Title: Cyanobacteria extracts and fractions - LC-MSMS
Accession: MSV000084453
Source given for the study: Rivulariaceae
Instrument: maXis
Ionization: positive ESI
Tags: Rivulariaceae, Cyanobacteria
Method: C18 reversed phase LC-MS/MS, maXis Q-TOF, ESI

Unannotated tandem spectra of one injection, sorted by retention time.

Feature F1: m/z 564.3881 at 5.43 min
104.0760(495)  105.0803(33)  132.0748(219)  133.0790(20)  564.3891(999)

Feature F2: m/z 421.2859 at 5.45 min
84.9265(72)  130.9818(51)  147.0554(59)  227.0766(53)  295.1882(52)  332.9407(49)  379.1584(47)  415.1772(50)  419.2337(665)  421.2842(999)

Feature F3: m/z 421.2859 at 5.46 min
123.0941(57)  153.0427(60)  220.9163(65)  253.0620(87)  274.9948(63)  319.1848(60)  337.1909(181)  397.1661(55)  419.2351(238)  421.2872(999)

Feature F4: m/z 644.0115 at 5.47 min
149.0706(352)  157.0771(361)  165.0668(311)  203.1232(451)  215.1239(356)  221.1357(679)  549.3563(999)  550.3568(460)  641.4192(699)  642.4196(396)

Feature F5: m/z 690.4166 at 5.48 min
84.9943(120)  99.0119(234)  101.0279(101)  125.0681(265)  137.0695(129)  143.0444(550)  175.0738(999)  222.1308(523)  328.2163(190)  396.2303(457)

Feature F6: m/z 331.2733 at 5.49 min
71.0494(193)  81.0363(264)  85.0663(405)  95.0533(999)  109.0704(427)  123.0876(163)  137.1053(185)  239.2198(250)  311.2076(238)  313.2638(419)

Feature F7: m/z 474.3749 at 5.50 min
144.0765(51)  236.1328(999)  237.1357(99)  313.2618(137)  456.3631(162)  457.3674(54)  474.3744(734)

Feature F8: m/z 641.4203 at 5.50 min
145.0762(293)  165.0674(504)  171.0928(358)  197.1106(352)  203.1239(452)  221.1351(876)  223.1311(322)  549.3571(999)  550.3599(292)  641.4200(919)

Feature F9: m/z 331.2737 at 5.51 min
71.0490(310)  81.0352(361)  83.0512(175)  85.0676(391)  95.0530(999)  97.0688(204)  109.0708(478)  123.0882(180)  239.2194(197)  313.2616(419)

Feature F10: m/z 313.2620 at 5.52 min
71.0491(193)  83.0522(195)  85.0671(178)  95.0535(358)  109.0718(233)  130.9744(323)  148.9877(227)  257.2333(267)  293.0428(281)  313.2615(999)

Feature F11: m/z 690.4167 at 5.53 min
84.9948(187)  99.0117(306)  125.0683(218)  137.0709(152)  143.0442(867)  175.0743(999)  222.1314(660)  223.1337(150)  328.2193(246)  396.2295(429)

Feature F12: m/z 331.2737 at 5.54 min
71.0489(306)  81.0349(273)  83.0514(145)  85.0671(441)  95.0528(999)  109.0707(585)  119.0563(359)  123.0877(250)  239.2191(270)  313.2615(398)

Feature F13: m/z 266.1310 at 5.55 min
112.9609(149)  116.9563(170)  130.9742(999)  147.0058(156)  148.9878(781)  156.0121(399)  166.9999(310)  200.9865(356)  218.9985(636)  237.0120(644)

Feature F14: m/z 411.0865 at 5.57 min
109.0702(22)  119.0189(16)  213.1077(16)  223.0185(27)  225.0219(25)  227.0215(36)  301.0430(15)  315.0288(18)  355.2343(14)  411.0864(999)

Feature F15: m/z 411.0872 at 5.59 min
107.0567(29)  109.0701(52)  119.0192(44)  121.0368(34)  143.0592(22)  159.0527(31)  227.0228(24)  307.0814(23)  331.1989(23)  411.0882(999)

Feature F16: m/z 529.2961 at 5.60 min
123.0153(44)  198.9988(53)  227.1844(81)  353.2561(999)  354.2575(279)  354.2997(130)  355.3077(65)  527.3202(47)  529.2970(660)

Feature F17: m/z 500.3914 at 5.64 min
144.0749(51)  236.1323(921)  237.1352(121)  482.3794(182)  483.3855(67)  500.3909(999)

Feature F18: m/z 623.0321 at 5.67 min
331.9433(105)  393.9632(198)  413.9703(123)  415.9657(116)  455.9833(162)  475.9896(181)  477.9851(323)  540.0038(894)  558.0158(282)  623.0320(999)

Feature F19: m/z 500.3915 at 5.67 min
144.0760(44)  236.1321(999)  237.1348(116)  482.3785(189)  483.3834(79)  500.3918(907)

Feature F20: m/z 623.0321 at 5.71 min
393.9635(176)  413.9699(129)  415.9649(98)  455.9817(154)  475.9884(177)  477.9853(329)  540.0032(848)  541.0059(91)  558.0155(284)  623.0320(999)

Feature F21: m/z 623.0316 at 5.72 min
393.9636(148)  413.9704(107)  415.9665(118)  455.9818(136)  475.9896(176)  477.9848(314)  540.0040(816)  541.0062(93)  558.0148(241)  623.0318(999)

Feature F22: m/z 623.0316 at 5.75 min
393.9633(172)  413.9718(105)  415.9659(106)  455.9835(129)  475.9886(168)  477.9840(312)  540.0038(802)  541.0065(99)  558.0146(265)  623.0314(999)

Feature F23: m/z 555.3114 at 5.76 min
132.0754(65)  133.0742(49)  347.1533(45)  379.2745(999)  380.2789(151)  381.2823(83)  552.3619(80)  553.2920(66)  553.3477(55)  555.3139(251)

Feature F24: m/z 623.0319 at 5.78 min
331.9433(91)  393.9626(191)  413.9714(111)  415.9655(114)  455.9832(146)  475.9881(174)  477.9853(341)  540.0042(862)  558.0147(273)  623.0324(999)

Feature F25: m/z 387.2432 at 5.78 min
167.0316(111)  175.0934(99)  207.0116(168)  223.0464(392)  225.0247(860)  226.0271(93)  299.0512(223)  303.1709(97)  304.1824(93)  387.2419(999)

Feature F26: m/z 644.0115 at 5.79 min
104.0761(129)  132.0736(70)  197.1112(61)  221.1344(88)  549.3545(70)  610.4289(999)  611.4329(275)  612.4319(69)  641.4174(63)  642.4232(49)

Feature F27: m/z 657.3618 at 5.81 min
247.0264(738)  248.0269(48)  433.3024(428)  434.3036(127)  568.1967(99)  569.1992(62)  657.3624(999)

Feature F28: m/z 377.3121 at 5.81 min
83.0510(197)  143.0589(207)  157.0769(999)  159.0923(461)  197.1112(216)  211.1296(338)  237.1460(303)  251.1638(315)  252.1715(685)  377.3131(490)

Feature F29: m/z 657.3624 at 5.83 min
247.0270(550)  433.3019(245)  525.2147(187)  554.1548(139)  574.2423(142)  601.2278(652)  602.2308(193)  610.4319(130)  629.2244(999)  657.3619(616)

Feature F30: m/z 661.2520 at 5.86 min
525.2106(228)  526.2167(145)  571.2136(241)  574.2393(220)  601.2313(845)  602.2275(387)  603.2333(211)  629.2249(999)  630.2276(561)  631.2273(324)
